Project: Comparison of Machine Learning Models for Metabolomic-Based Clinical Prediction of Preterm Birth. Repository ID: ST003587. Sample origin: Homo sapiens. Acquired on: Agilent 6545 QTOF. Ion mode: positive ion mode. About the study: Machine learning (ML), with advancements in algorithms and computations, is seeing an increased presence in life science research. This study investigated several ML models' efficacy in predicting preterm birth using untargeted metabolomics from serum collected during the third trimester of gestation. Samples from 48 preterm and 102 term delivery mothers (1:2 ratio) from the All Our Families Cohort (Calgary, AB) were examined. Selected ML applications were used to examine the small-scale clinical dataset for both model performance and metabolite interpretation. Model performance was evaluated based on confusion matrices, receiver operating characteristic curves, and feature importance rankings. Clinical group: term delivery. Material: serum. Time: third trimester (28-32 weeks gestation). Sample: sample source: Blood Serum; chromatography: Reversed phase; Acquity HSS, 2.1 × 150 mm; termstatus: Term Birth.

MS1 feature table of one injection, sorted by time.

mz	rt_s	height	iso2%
575.302	214	5.7e2	-
138.091	215	1.4e3	-
95.049	215	7.8e2	-
320.164	215	6.0e2	-
299.079	215	4.1e3	-
261.064	215	3.4e3	-
210.043	215	1.9e3	-
321.061	215	1.2e3	-
215.075	215	1.1e3	-
215.022	215	9.5e2	-
223.143	215	7.2e2	-
56.964	215	6.8e2	-
226.015	215	1.7e3	-
96.520	215	1.7e3	-
285.118	215	1.5e3	-
126.592	215	1.1e3	-
193.045	215	1.0e3	-
97.991	215	9.9e2	-
479.123	215	9.8e2	-
582.297	215	6.5e2	-
457.140	215	5.9e2	-
151.033	216	3.7e3	-
131.036	216	3.3e3	-
56.049	216	1.8e3	-
448.240	216	1.8e3	-
195.149	216	1.6e3	-
261.122	216	1.5e3	-
240.158	216	1.3e3	-
85.012	216	7.2e2	-
391.126	216	6.9e2	-
198.112	216	6.6e2	-
291.131	216	6.6e2	-
103.590	216	3.5e3	-
209.078	216	2.8e3	-
543.286	216	2.7e3	-
148.112	216	2.0e3	-
165.138	216	1.6e3	-
273.156	216	1.1e3	-
298.125	216	9.5e2	-
237.004	216	5.8e2	-
545.292	217	4.3e3	-
418.227	217	2.6e3	-
200.127	217	2.6e3	-
180.063	217	1.2e3	-
433.211	217	8.8e2	-
182.080	217	2.9e3	-
617.313	217	1.8e3	-
158.117	217	1.6e3	-
271.164	217	7.8e2	-
199.057	217	3.6e3	-
239.088	217	1.8e3	-
345.150	217	6.4e2	-
211.056	217	6.0e2	-
229.104	218	2.1e3	-
154.083	218	1.5e3	-
263.079	218	6.4e2	-
135.080	218	5.7e2	-
174.091	218	1.4e3	-
515.281	218	8.6e2	-
728.381	218	6.1e2	-
183.062	218	3.6e3	-
478.250	218	3.2e3	-
275.135	218	9.2e2	-
216.123	218	8.1e2	-
194.079	218	6.5e2	-
374.202	218	6.4e2	-
255.119	218	5.9e2	-
653.360	219	7.5e2	-
244.153	219	9.6e2	-
556.308	219	9.3e2	-
437.223	219	9.6e2	-
228.133	219	8.8e2	-
186.628	219	7.8e2	-
413.214	220	1.8e3	-
185.104	220	1.6e3	-
369.199	220	1.0e3	-
122.546	220	8.7e2	-
282.100	220	8.3e2	-
106.041	220	8.0e2	-
239.070	220	6.9e2	-
372.248	220	6.5e2	-
162.101	220	6.3e2	-
117.549	221	2.8e3	-
153.578	221	1.8e3	-
76.523	221	1.1e3	-
189.607	221	9.1e2	-
124.007	221	7.2e2	-
245.099	221	2.2e3	-
133.065	221	1.5e3	-
311.127	221	1.5e3	-
171.098	221	1.2e3	-
125.535	221	9.9e2	-
97.538	221	9.8e2	-
214.015	221	6.8e2	-
96.080	221	1.3e3	-
234.109	221	8.1e2	-
232.154	222	1.7e3	-
256.154	222	1.4e3	-
158.095	222	1.0e3	-
283.165	222	1.6e3	-
197.128	222	1.6e3	-
300.134	222	7.7e2	-
255.170	222	2.8e3	-
181.061	222	6.9e2	-
219.084	222	6.5e2	-
531.313	222	5.7e2	-
184.097	223	2.2e3	-
344.156	223	8.5e2	-
155.154	223	6.2e2	-
282.133	223	6.0e2	-
131.001	223	7.7e2	-
132.102	223	2.0e3	-
283.171	223	1.2e3	-
173.107	224	1.4e3	-
161.065	224	8.2e2	-
348.190	224	7.8e2	-
112.076	224	7.4e2	-
238.103	224	6.7e2	-
209.135	224	6.5e2	-
81.017	224	3.9e3	-
136.046	224	1.9e3	-
259.114	224	1.8e3	-
216.606	224	1.2e3	-
300.200	224	1.0e3	-
244.092	224	5.8e2	-
160.064	224	3.5e3	-
206.088	224	2.5e3	-
110.536	224	2.2e3	-
130.030	224	1.9e3	-
137.559	224	1.2e3	-
167.078	224	1.2e3	-
242.033	224	1.1e3	-
131.551	224	7.9e2	-
90.022	224	7.7e2	-
107.967	224	6.6e2	-
146.564	224	6.0e2	-
281.174	224	5.9e2	-
102.032	225	2.0e3	-
249.070	225	1.8e3	-
127.041	225	1.3e3	-
99.080	225	1.1e3	-
142.556	225	9.9e2	-
365.126	225	8.2e2	-
262.114	225	7.0e2	-
109.517	225	6.3e2	-
169.086	225	2.2e3	-
151.075	225	1.3e3	-
151.059	225	1.1e3	-
192.072	225	1.0e3	-
243.054	225	9.7e2	-
317.089	225	7.9e2	-
383.136	225	6.9e2	-
105.070	225	6.7e2	-
653.361	225	2.7e3	-
114.055	225	1.2e3	-
187.096	225	1.2e3	-
273.130	225	6.1e2	-
193.094	226	2.6e3	-
252.133	226	1.0e3	-
284.184	226	7.5e2	-
372.247	226	6.3e2	-
352.222	226	5.9e2	-
206.117	226	7.4e2	-
264.122	226	6.2e2	-
226.112	227	2.2e3	-
330.177	227	2.1e3	-
213.073	227	1.2e3	-
186.629	227	5.9e2	-
215.149	227	8.3e2	-
269.147	227	6.3e2	-
319.135	228	3.5e3	-
233.126	228	3.0e3	-
140.107	228	1.5e3	-
257.044	228	7.3e2	-
269.135	228	7.0e2	-
446.224	228	6.9e2	-
155.106	228	2.7e3	-
190.083	228	1.9e3	-
283.164	228	1.4e3	-
185.078	228	4.5e3	-
239.088	228	2.3e3	-
448.240	228	1.8e3	-
205.104	228	1.2e3	-
232.154	228	9.6e2	-
81.520	228	6.8e2	-
617.313	229	1.1e3	-
133.538	229	1.1e3	-
167.106	229	7.9e2	-
388.182	229	7.8e2	-
520.260	229	6.2e2	-
453.244	229	4.2e3	-
267.120	229	2.3e3	-
432.209	229	6.9e2	-
344.157	229	6.2e2	-
145.035	229	6.1e2	-
205.083	230	4.4e3	-
125.107	230	3.9e3	-
193.084	230	2.2e3	-
556.308	230	1.4e3	-
501.266	230	1.1e3	-
